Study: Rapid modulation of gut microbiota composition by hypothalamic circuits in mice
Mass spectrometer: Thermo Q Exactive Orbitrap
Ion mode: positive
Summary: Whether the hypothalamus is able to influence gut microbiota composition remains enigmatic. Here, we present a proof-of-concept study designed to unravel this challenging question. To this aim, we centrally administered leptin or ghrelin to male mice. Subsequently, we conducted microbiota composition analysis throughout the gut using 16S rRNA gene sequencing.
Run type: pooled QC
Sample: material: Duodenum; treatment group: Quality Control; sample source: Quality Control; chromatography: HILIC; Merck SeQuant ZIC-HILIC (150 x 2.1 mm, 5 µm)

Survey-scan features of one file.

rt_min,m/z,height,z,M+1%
16.96,177.1088,2.6e5,-,-
16.96,146.1652,2.6e5,-,-
16.96,154.1298,2.6e5,-,-
16.96,199.0908,2.3e5,-,-
16.96,169.0945,1.9e5,-,-
16.96,301.2320,1.8e5,-,-
16.96,272.1713,1.6e5,-,-
16.96,191.0766,1.4e5,-,-
16.96,255.0514,1.1e5,-,-
16.96,136.1001,1.1e5,-,-
16.96,247.0371,6.7e4,-,-
16.96,343.2084,6.2e4,-,-
16.96,272.0416,4.6e4,-,-
16.96,95.0635,3.6e4,-,-
16.96,114.0740,3.1e4,-,-
16.96,264.0274,2.9e4,-,-
16.96,373.3135,2.9e4,-,-
16.96,91.0883,2.5e4,-,-
17.01,275.0758,3.8e4,-,-
17.01,277.0332,3.8e4,-,-
17.01,173.0433,3.1e4,-,-
17.01,476.3057,3.0e4,-,-
17.07,114.0621,1.5e5,-,-
17.07,369.2492,1.2e5,-,-
17.07,123.0994,4.3e4,-,-
17.07,284.0681,4.0e4,-,-
17.07,262.0862,3.7e4,-,-
17.07,202.1549,2.6e4,-,-
17.07,283.1033,2.3e4,-,-
17.12,120.0948,2.6e5,-,-
17.12,246.1809,2.6e5,1,10
17.12,227.1250,2.0e5,-,-
17.12,83.0404,1.5e5,-,-
17.12,205.1545,5.1e4,-,-
17.12,77.0364,4.6e4,-,-
17.12,291.0324,3.4e4,-,-
17.12,92.1102,3.0e4,-,-
17.12,210.1236,2.9e4,-,-
17.12,80.0326,2.3e4,-,-
17.17,74.0601,6.8e5,-,-
17.17,181.1425,5.8e4,-,-
17.17,173.1284,5.4e4,-,-
17.17,241.1293,5.0e4,-,-
17.17,123.5942,4.9e4,-,-
17.17,202.1801,2.7e4,-,-
17.17,135.0916,2.5e4,-,-
17.17,424.3050,2.2e4,-,-
17.23,257.1241,1.7e5,-,-
17.23,164.9205,4.7e4,-,-
17.23,81.0253,4.7e4,-,-
17.23,132.0032,4.1e4,-,-
17.23,140.1340,3.3e4,-,-
17.23,174.1489,2.3e4,-,-
17.23,236.9067,2.1e4,-,-
17.28,112.0393,2.2e4,-,-
17.33,133.0971,9.8e5,1,6
17.33,142.9386,8.6e4,-,-
17.33,260.1967,8.3e4,-,-
17.33,183.9651,6.2e4,-,-
17.33,171.1127,3.3e4,-,-
17.33,140.1070,3.2e4,-,-
17.33,181.0971,3.2e4,-,-
17.33,294.2271,2.9e4,-,-
17.39,189.1597,7.0e5,-,-
17.39,141.1134,6.4e5,-,-
17.39,128.0706,2.9e5,-,-
17.39,135.0877,2.6e5,-,-
17.39,121.0648,1.8e5,-,-
17.39,114.0623,1.5e5,-,-
17.39,142.9481,1.4e5,-,-
17.39,181.0719,7.5e4,-,-
17.39,227.9160,3.4e4,-,-
17.39,390.2996,3.2e4,-,-
17.39,225.1232,3.2e4,-,-
17.39,230.1861,2.9e4,-,-
17.39,211.1077,2.8e4,-,-
17.39,231.1701,2.7e4,-,-
17.39,216.1956,2.5e4,-,-
17.39,168.1131,2.4e4,-,-
17.39,243.0020,2.1e4,-,-
17.55,130.0974,3.1e4,-,-
17.55,113.1073,2.9e4,-,-
17.66,104.0706,1.1e6,-,-
17.66,141.1134,5.7e5,-,-
17.66,288.2278,8.8e4,-,-
17.66,243.1085,8.2e4,-,-
17.66,284.1350,6.7e4,-,-
17.66,147.1151,3.5e4,-,-
17.66,164.9300,3.1e4,-,-
17.66,188.1280,2.2e4,-,-
17.66,137.9832,2.1e4,-,-
17.66,170.1287,2.0e4,-,-
17.71,79.9898,6.4e5,-,-
17.71,213.0981,2.7e5,-,-
17.71,83.0399,1.4e5,-,-
17.71,270.1193,1.1e5,-,-
17.71,235.0801,5.6e4,-,-
17.71,292.1013,4.0e4,-,-
17.71,476.3058,2.7e4,-,-
17.71,373.3137,2.5e4,-,-
17.71,228.0073,2.5e4,-,-
17.71,145.0971,2.4e4,-,-
17.71,172.1080,2.3e4,-,-
17.71,249.8977,2.2e4,-,-
17.71,159.1241,2.2e4,-,-
17.76,179.1178,3.1e4,-,-
17.76,85.0760,2.2e4,-,-
17.82,104.0706,7.1e5,-,-
17.82,158.9219,2.9e4,-,-
17.82,265.0903,2.7e4,-,-
17.82,192.0616,2.3e4,-,-
17.82,226.1647,2.0e4,-,-
17.87,183.9746,3.0e4,-,-
17.87,191.9281,2.4e4,-,-
17.92,246.1559,1.5e5,-,-
17.92,158.9124,2.1e4,-,-
18.03,151.6255,7.7e5,2,17
18.03,114.0623,1.4e5,-,-
18.03,95.0573,3.0e4,-,-
18.03,174.9533,2.2e4,-,-
18.08,74.0601,5.9e5,-,-
18.08,276.1663,2.2e5,-,-
18.08,109.0717,2.5e4,-,-
18.08,121.0761,2.0e4,-,-
18.14,170.1651,1.6e5,-,-
18.14,349.2079,8.0e4,-,-
18.14,199.1429,4.5e4,-,-
18.14,192.1018,3.1e4,-,-
18.14,174.1277,3.0e4,-,-
18.14,184.1080,2.7e4,-,-
18.14,142.0612,2.3e4,-,-
18.14,236.9067,2.1e4,-,-
18.14,241.1544,2.0e4,-,-
18.14,174.1125,2.0e4,-,-
18.19,189.1346,5.2e5,-,-
18.24,137.1074,2.3e4,-,-
18.24,136.1121,2.1e4,-,-
18.30,76.0394,7.0e5,-,-
18.30,83.0579,3.2e5,-,-
18.30,218.1498,2.7e5,-,-
18.30,293.8956,3.2e4,-,-
18.30,115.0726,2.4e4,-,-
18.30,424.3052,2.4e4,-,-
18.30,148.9352,2.3e4,-,-
18.30,105.9535,2.2e4,-,-
18.30,260.9316,2.0e4,-,-
18.35,188.1281,3.2e4,-,-
18.40,141.1134,6.0e5,-,-
18.40,90.9766,1.3e5,-,-
18.40,82.0527,5.0e4,-,-
18.40,182.1540,2.9e4,-,-
18.40,115.0502,2.4e4,-,-
18.40,115.1229,2.2e4,-,-
18.40,222.1343,2.1e4,-,-
18.46,248.1602,4.6e5,-,-
18.46,270.1421,1.2e5,-,-
18.46,158.9640,7.8e4,-,-
18.51,161.1284,1.4e5,-,-
18.51,139.0978,3.9e4,-,-
18.56,204.1342,9.5e4,-,-
18.56,134.1175,2.7e4,-,-
18.56,171.1128,2.5e4,-,-
18.56,139.9146,2.1e4,-,-
18.62,262.1507,2.5e5,-,-
18.62,175.9542,7.6e4,-,-
18.62,164.9300,2.7e4,-,-
18.62,234.9564,2.7e4,-,-
18.62,106.0394,2.7e4,-,-
18.62,198.0042,2.5e4,-,-
18.67,227.9254,5.0e4,-,-
18.67,218.9810,2.7e4,-,-
18.67,195.9935,2.2e4,-,-
18.72,165.9254,9.6e4,-,-
18.72,218.1497,7.4e4,-,-
18.72,97.0396,6.3e4,-,-
18.72,261.1553,6.1e4,-,-
18.72,123.0996,4.8e4,-,-
18.72,231.1701,4.4e4,-,-
18.72,636.5536,3.4e4,-,-
18.72,181.8993,3.3e4,-,-
18.72,96.9218,3.2e4,-,-
18.72,227.1388,3.0e4,-,-
18.72,186.1237,2.6e4,-,-
18.72,112.0393,2.6e4,-,-
18.72,196.1080,2.5e4,-,-
18.72,393.2966,2.4e4,-,-
18.72,225.1232,2.1e4,-,-
18.72,376.2950,2.0e4,-,-
18.78,83.0811,1.4e5,-,-
18.78,206.1518,7.2e4,-,-
18.78,243.9414,3.6e4,-,-
18.78,373.3135,3.3e4,-,-
18.78,179.1178,2.5e4,-,-
18.78,210.1236,2.5e4,-,-
18.78,202.1801,2.5e4,-,-
18.83,157.1699,2.5e4,-,-
18.88,83.0667,2.4e4,-,-
18.94,234.1447,1.6e5,-,-
18.99,131.1292,2.1e4,-,-
19.05,132.0768,8.7e5,-,-
19.05,79.9898,5.8e5,-,-
19.05,104.1070,5.0e5,-,-
19.05,162.1124,2.2e5,-,-
19.05,114.0627,1.2e5,-,-
19.05,126.0219,9.6e4,-,-
19.05,258.1098,4.1e4,-,-
19.05,277.9097,3.0e4,-,-
19.05,115.1229,3.0e4,-,-
19.05,202.1550,2.4e4,-,-
19.05,152.1182,2.3e4,-,-
19.05,73.0842,2.2e4,-,-
19.05,172.1080,2.1e4,-,-
19.10,88.0757,7.7e5,-,-
19.10,128.1070,9.2e4,-,-
19.10,160.1331,6.1e4,-,-
19.10,156.1494,4.2e4,-,-
19.10,130.0974,3.1e4,-,-
19.10,226.1647,2.6e4,-,-
19.10,128.1433,2.5e4,-,-
19.10,216.1957,2.4e4,-,-
19.10,154.0599,2.3e4,-,-
19.10,173.0433,2.2e4,-,-
19.10,169.1335,2.2e4,-,-
19.10,93.0651,2.1e4,-,-
19.15,223.9615,3.6e4,-,-
19.15,150.1125,3.5e4,-,-
19.15,109.0761,3.5e4,-,-
19.15,225.1229,2.7e4,-,-
19.15,138.0428,2.6e4,-,-
19.15,294.2271,2.5e4,-,-
19.15,168.0654,2.4e4,-,-
19.15,145.0971,2.3e4,-,-
19.15,137.1073,2.2e4,-,-
19.15,224.1280,2.0e4,-,-
19.15,369.2632,2.0e4,-,-
19.21,150.0583,1.1e6,-,-
19.21,126.1025,5.9e5,-,-
19.21,156.0720,5.0e5,-,-
19.21,197.0008,4.2e5,1,6
19.21,72.0809,3.6e5,-,-
19.21,184.9855,3.6e5,-,-
19.21,226.0119,1.4e5,-,-
19.21,114.0626,1.4e5,-,-
19.21,117.0738,1.3e5,-,-
19.21,186.9809,1.3e5,-,-
19.21,162.0760,1.1e5,-,-
19.21,133.0317,7.8e4,-,-
19.21,180.0870,6.7e4,-,-
19.21,201.9757,6.5e4,-,-
19.21,204.1229,5.3e4,-,-
19.21,228.0072,4.6e4,-,-
19.21,152.0541,4.1e4,-,-
19.21,141.9833,3.1e4,-,-
19.21,307.2820,2.6e4,-,-
19.21,105.1103,2.3e4,-,-
19.21,106.0394,2.1e4,-,-
19.26,196.0039,3.9e4,-,-
19.26,243.0020,3.9e4,-,-
19.26,75.0634,2.7e4,-,-
19.26,156.1131,2.5e4,-,-
19.31,241.1542,2.8e4,-,-
19.31,174.1488,2.7e4,-,-
19.37,83.0398,1.2e5,-,-
19.37,87.0553,4.3e4,-,-
19.37,190.9792,3.1e4,-,-
19.42,115.0695,1.1e6,-,-
19.42,74.0601,8.1e5,-,-
19.42,62.0603,7.8e5,-,-
19.42,118.0661,6.6e5,-,-
19.42,111.0553,5.2e5,-,-
19.42,79.9897,5.2e5,-,-
19.42,61.0287,2.9e5,-,-
19.42,177.1022,2.1e5,-,-
19.42,111.0441,1.6e5,-,-
19.42,160.0756,1.2e5,-,-
19.42,161.1072,7.8e4,-,-
19.42,139.0947,5.8e4,-,-
19.42,147.1153,5.0e4,-,-
19.42,123.0996,4.2e4,-,-
19.42,212.1028,3.9e4,-,-
19.42,105.0698,3.8e4,-,-
19.42,164.0917,3.7e4,-,-
19.42,143.1542,3.6e4,-,-
19.42,114.0729,3.6e4,-,-
19.42,144.1383,3.1e4,-,-
19.42,135.0916,3.0e4,-,-
19.42,114.0738,3.0e4,-,-
19.42,83.0685,2.9e4,-,-
19.42,211.1076,2.7e4,-,-
19.42,121.0841,2.7e4,-,-
19.42,226.1549,2.6e4,-,-
19.42,476.3058,2.6e4,-,-
19.42,225.2071,2.5e4,-,-
19.42,189.1022,2.4e4,-,-
19.42,188.0916,2.4e4,-,-
19.47,188.1756,7.8e5,1,9
19.47,168.1230,1.3e5,-,-
19.47,238.0991,5.4e4,-,-
19.47,114.0989,5.0e4,-,-
19.47,126.0913,4.6e4,-,-
19.47,250.9722,4.0e4,-,-
19.47,158.0811,3.9e4,-,-
19.47,292.2266,3.8e4,-,-
19.47,267.9624,3.6e4,-,-
19.47,183.0877,3.3e4,-,-
19.47,195.0054,3.3e4,-,-
19.47,172.0967,2.9e4,-,-
19.47,227.1388,2.8e4,-,-
19.47,115.0726,2.6e4,-,-
19.47,186.0873,2.6e4,-,-
19.47,132.0031,2.5e4,-,-
19.47,424.3049,2.5e4,-,-
19.47,186.0760,2.4e4,-,-
19.47,251.1849,2.3e4,-,-
19.52,83.0804,1.4e5,-,-
19.52,186.1237,2.2e4,-,-
19.63,88.0757,8.7e5,-,-
19.63,141.1134,5.0e5,-,-
19.63,192.9444,2.3e5,-,-
19.63,90.0943,4.6e4,-,-
19.63,167.9224,3.6e4,-,-
19.63,230.9148,3.1e4,-,-
19.63,240.9435,3.1e4,-,-
19.63,163.1328,2.5e4,-,-
19.63,393.2969,2.0e4,-,-
19.63,152.0220,2.0e4,-,-
19.69,179.1178,3.1e4,-,-
19.69,183.9746,2.6e4,-,-
19.69,200.1393,2.4e4,-,-
19.69,195.1128,2.4e4,-,-
19.69,283.1033,2.0e4,-,-
19.79,195.9934,3.2e4,-,-
19.79,95.0572,3.0e4,-,-
19.79,96.9218,2.9e4,-,-
19.79,348.0698,2.6e4,-,-
19.79,164.9300,2.0e4,-,-
19.79,158.0924,2.0e4,-,-
19.85,148.9934,3.9e5,-,-
19.85,131.1291,2.1e5,-,-
19.85,208.9183,8.8e4,-,-
19.85,277.9217,7.2e4,-,-
19.85,250.9027,4.0e4,-,-
19.85,243.9415,2.8e4,-,-
19.85,124.0393,2.7e4,-,-
19.85,126.1277,2.6e4,-,-
19.85,202.1549,2.2e4,-,-
19.85,146.0965,2.1e4,-,-
19.85,369.2629,2.0e4,-,-
19.90,123.9407,2.2e5,-,-
19.90,293.8955,3.5e4,-,-
19.96,107.9668,1.1e6,-,-
19.96,81.0425,9.1e4,-,-
19.96,114.0989,3.7e4,-,-
19.96,72.0445,3.3e4,-,-
19.96,174.9533,2.6e4,-,-
19.96,139.9146,2.6e4,-,-
19.96,128.1433,2.5e4,-,-
19.96,218.9810,2.2e4,-,-
20.01,83.0397,8.7e4,-,-
20.06,188.1757,2.0e5,-,-
20.06,181.8992,2.8e4,-,-
20.06,228.0073,2.6e4,-,-
20.11,103.1230,6.8e4,-,-
20.11,182.1539,2.6e4,-,-
20.11,93.0651,2.6e4,-,-
20.11,91.0883,2.1e4,-,-
20.11,183.1128,2.0e4,-,-
20.11,308.2944,2.0e4,-,-
20.17,72.0809,3.1e5,-,-
20.17,186.0873,2.6e4,-,-
20.17,174.1124,2.4e4,-,-
20.22,83.0577,2.6e5,-,-
20.28,152.1182,2.1e4,-,-
20.38,159.1491,4.0e4,-,-
20.38,171.1127,2.3e4,-,-
20.44,208.0392,5.0e5,1,7
20.44,225.0293,3.8e5,1,8
20.44,264.0248,2.6e4,-,-
20.44,169.1334,2.3e4,-,-
20.44,226.1647,2.2e4,-,-
20.49,181.0283,8.0e5,1,6
20.49,104.0706,7.4e5,-,-
20.49,141.1134,4.9e5,-,-
20.49,118.0661,3.7e5,-,-
20.49,227.0337,1.6e5,-,-
20.49,83.0404,1.3e5,-,-
20.49,186.0073,1.2e5,-,-
20.49,268.9803,9.8e4,-,-
20.49,201.1233,9.7e4,-,-
20.49,296.9704,9.3e4,-,-
20.49,207.9892,7.9e4,-,-
20.49,213.0181,7.1e4,-,-
20.49,220.9344,6.9e4,-,-
20.49,192.0766,6.8e4,-,-
20.49,313.9604,6.5e4,-,-
20.49,312.9424,6.4e4,-,-
20.49,222.0548,5.6e4,-,-
20.49,213.1232,4.8e4,-,-
20.49,105.0698,4.5e4,-,-
20.49,200.0230,4.2e4,-,-
